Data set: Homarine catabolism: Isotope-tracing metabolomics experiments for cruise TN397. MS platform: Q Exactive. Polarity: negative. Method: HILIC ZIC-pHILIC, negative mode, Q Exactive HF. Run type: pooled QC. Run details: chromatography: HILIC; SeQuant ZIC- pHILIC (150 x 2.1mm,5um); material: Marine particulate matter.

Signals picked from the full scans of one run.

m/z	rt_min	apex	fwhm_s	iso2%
107.0604	12.76	5.8e4	10	-
197.0829	12.76	5.5e4	33	-
105.0321	12.76	4.9e4	17	-
121.0397	12.77	4.4e5	35	-
189.0776	12.77	4.0e5	29	-
210.0782	12.77	1.7e5	21	-
178.0616	12.77	1.4e5	15	-
174.0666	12.77	1.4e5	13	-
169.0512	12.77	1.2e5	19	-
149.0824	12.77	7.8e4	22	-
217.0727	12.77	7.8e4	16	-
220.0837	12.77	6.8e4	26	-
224.0939	12.77	6.2e4	10	-
121.0284	12.79	1.3e5	10	-
118.0036	12.79	9.5e4	21	-
182.0466	12.79	6.2e4	21	-
145.0133	12.82	4.6e5	10	-
76.9902	12.82	2.3e5	22	-
115.0754	12.85	2.9e5	132	-
101.0233	12.85	2.7e5	16	-
110.0236	12.85	1.3e5	33	-
61.0362	12.85	1.1e5	12	-
61.0045	12.85	9.6e4	12	-
205.1594	12.85	6.1e4	11	-
80.0106	12.85	6.0e4	29	-
227.0578	12.85	4.8e4	7	-
173.0826	12.87	2.9e5	23	-
173.0462	12.87	2.5e5	30	-
164.0821	12.87	1.7e5	10	-
115.0291	12.87	1.4e5	20	-
61.0269	12.87	1.1e5	9	-
122.0713	12.87	1.0e5	8	-
199.0620	12.87	9.6e4	6	-
158.0545	12.87	8.8e4	19	-
275.1252	12.87	8.5e4	12	-
185.0462	12.87	7.0e4	34	-
228.0697	12.87	6.7e4	58	-
226.0732	12.87	6.5e4	19	-
215.0935	12.87	6.4e4	26	-
92.0130	12.87	6.3e4	20	-
